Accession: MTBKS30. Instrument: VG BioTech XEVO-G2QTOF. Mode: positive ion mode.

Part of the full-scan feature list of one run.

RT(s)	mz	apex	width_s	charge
837	145.957	1.3e2	7	-
838	187.968	1.6e2	3	-
839	96.962	1.2e2	5	-
839	89.939	1.9e2	1	-
839	263.862	1.1e2	6	-
840	163.937	2.8e2	2	-
840	156.963	1.7e2	1	-
840	149.928	1.1e2	2	-
840	235.873	1.4e2	4	-
840	107.954	1.1e2	2	-
841	164.946	2.9e2	7	-
841	182.962	2.1e2	2	-
841	145.927	2.1e2	2	-
841	131.929	1.2e2	3	-
841	153.130	1.1e2	5	-
841	142.963	3.1e2	2	-
841	154.968	2.0e2	4	-
842	145.931	2.4e2	6	-
842	172.974	1.5e2	2	-
842	100.931	1.8e2	7	-
842	187.961	2.6e2	2	-
842	145.952	1.6e2	7	-
842	97.968	3.3e2	8	-
842	184.985	2.7e2	9	-
842	147.934	1.9e2	3	-
843	186.984	1.7e2	4	-
843	161.967	1.5e2	1	-
843	131.969	1.2e2	1	-
843	258.885	2.3e2	10	-
843	119.941	1.3e2	2	-
844	117.935	3.6e2	6	-
844	153.129	1.5e2	2	-
844	154.965	1.4e2	7	-
844	184.989	1.6e2	6	-
845	145.955	1.4e2	2	-
845	263.861	1.1e2	5	-
845	126.971	1.5e2	1	-
845	276.902	1.4e2	2	-
845	89.937	1.1e2	2	-
846	246.859	1.4e2	5	-
848	117.933	3.1e2	7	-
848	96.960	2.5e2	3	-
848	146.936	3.7e2	7	-
848	223.063	1.2e2	3	-
848	161.973	1.1e2	3	-
848	133.929	1.2e2	4	-
849	130.007	1.2e2	2	-
849	139.966	2.3e2	3	-
850	182.961	1.6e2	3	-
850	146.942	1.4e2	5	-
850	187.960	1.7e2	3	-
850	186.980	1.2e2	6	-
851	149.932	1.2e2	3	-
851	96.964	1.4e2	3	-
851	128.972	1.2e2	2	-
851	142.953	1.2e2	3	-
852	169.977	1.6e2	1	-
852	154.990	1.8e2	1	-
852	107.953	1.6e2	2	-
852	100.933	1.6e2	2	-
853	184.988	2.3e2	2	-
853	114.969	1.1e2	2	-
853	164.944	1.7e2	2	-
853	96.959	1.2e2	2	-
854	154.967	1.2e2	4	-
854	97.969	2.8e2	4	-
855	107.949	3.1e2	6	-
857	184.984	2.3e2	5	-
857	161.967	1.4e2	8	-
857	136.957	1.5e2	5	-
857	99.969	1.3e2	2	-
857	169.981	1.2e2	4	-
857	246.858	1.1e2	3	-
858	187.960	1.5e2	9	-
858	146.937	2.2e2	4	-
858	241.882	1.3e2	1	-
858	133.947	1.1e2	4	-
859	164.949	1.5e2	6	-
859	145.958	1.7e2	3	-
860	184.961	1.9e2	2	-
860	142.956	1.6e2	3	-
860	89.939	1.3e2	3	-
860	143.959	3.6e2	8	-
861	117.937	3.5e2	2	-
861	100.933	1.4e2	4	-
861	147.930	1.3e2	5	-
862	182.960	1.7e2	1	-
862	156.961	1.2e2	5	-
862	153.130	1.1e2	1	-
862	223.065	1.1e2	3	-
863	107.952	2.6e2	7	-
863	184.986	3.0e2	6	-
863	117.933	4.0e2	5	-
863	96.960	1.7e2	8	-
863	142.966	1.2e2	2	-
864	154.968	1.6e2	3	-
864	145.954	1.4e2	5	-
864	139.965	2.2e2	5	-
866	145.959	1.9e2	2	-
866	156.966	1.8e2	4	-
866	128.969	1.2e2	7	-
866	136.952	2.3e2	6	-
866	184.992	1.1e2	4	-
866	142.961	3.5e2	3	-
866	89.941	1.4e2	5	-
866	164.948	1.3e2	2	-
867	145.929	3.5e2	5	-
867	281.053	1.2e2	2	-
867	96.963	1.3e2	2	-
868	184.985	2.3e2	3	-
869	171.991	1.9e2	3	-
869	158.002	1.7e2	2	-
869	182.961	1.5e2	4	-
869	139.965	2.3e2	3	-
869	156.966	1.7e2	3	-
869	97.972	1.1e2	3	-
870	153.127	1.6e2	2	-
870	145.956	1.4e2	4	-
870	145.927	3.3e2	2	-
870	187.970	1.2e2	3	-
871	169.976	2.0e2	2	-
871	145.951	1.9e2	1	-
871	161.967	1.2e2	2	-
871	143.965	1.3e2	1	-
872	142.957	2.6e2	3	-
872	241.884	1.7e2	5	-
872	154.965	1.2e2	8	-
872	131.964	1.1e2	4	-
873	187.966	1.4e2	4	-
873	156.962	1.3e2	3	-
873	184.990	1.1e2	4	-
873	184.983	1.8e2	4	1
873	117.940	1.6e2	5	-
875	164.948	1.7e2	5	-
875	131.928	1.5e2	4	-
875	97.968	3.0e2	10	-
875	89.939	1.5e2	3	-
875	147.931	1.1e2	6	-
875	142.961	3.3e2	8	-
876	182.957	1.4e2	4	-
876	97.973	1.2e2	4	-
876	146.937	2.2e2	1	-
876	128.970	1.3e2	5	-
876	154.968	1.1e2	13	-
877	158.004	1.4e2	3	-
877	100.933	1.2e2	3	-
878	258.881	1.7e2	2	-
878	182.967	1.2e2	1	-
878	145.929	3.0e2	10	-
878	145.957	1.2e2	3	-
879	182.983	3.9e2	3	-
879	156.969	1.1e2	4	-
880	187.960	1.4e2	3	-
880	139.962	3.1e2	17	-
881	146.937	1.8e2	2	-
881	154.989	1.3e2	4	-
881	112.955	1.5e2	3	-
881	164.948	1.1e2	4	-
881	156.961	1.8e2	6	-
881	182.964	1.1e2	5	-
882	118.944	3.8e2	4	-
882	258.888	1.6e2	8	-
882	153.125	1.2e2	6	-
882	100.935	1.2e2	4	-
882	140.996	1.1e2	3	-
882	136.954	1.8e2	16	-
882	145.954	1.4e2	3	-
884	117.932	2.1e2	4	-
884	147.932	1.5e2	4	-
884	136.950	1.5e2	3	-
885	107.950	2.8e2	14	-
885	184.986	1.8e2	7	-
885	154.969	1.3e2	4	-
885	241.886	1.2e2	6	-
885	161.973	1.1e2	3	-
886	143.958	3.4e2	11	-
886	146.938	1.6e2	4	-
886	156.966	2.8e2	7	-
886	258.890	1.2e2	4	-
887	96.962	2.8e2	3	-
887	143.964	1.6e2	4	-
887	163.937	4.0e2	4	-
887	145.929	3.6e2	10	-
887	145.931	1.9e2	4	-
887	182.955	1.1e2	3	-
887	223.070	1.1e2	3	-
888	146.935	2.3e2	4	-
888	97.965	1.4e2	3	-
888	97.969	2.6e2	11	-
888	143.955	2.2e2	2	-
888	184.989	1.2e2	2	-
888	161.970	1.7e2	4	-
888	186.979	1.2e2	2	-
890	107.948	3.1e2	6	-
890	154.992	1.2e2	5	-
890	169.964	1.1e2	2	-
890	184.986	2.0e2	5	-
891	89.939	1.4e2	2	-
891	275.891	1.1e2	3	-
891	114.967	1.2e2	3	-
892	146.938	2.7e2	4	-
892	137.964	1.2e2	4	-
892	208.949	1.1e2	4	-
893	96.961	2.5e2	4	-
894	149.932	1.4e2	3	-
894	154.965	1.2e2	6	-
894	131.968	1.2e2	5	-
895	140.995	1.4e2	6	-
895	158.005	1.1e2	2	-
895	186.979	1.5e2	3	-
895	184.982	2.2e2	2	-
896	96.960	2.3e2	3	-
897	128.947	3.3e2	4	-
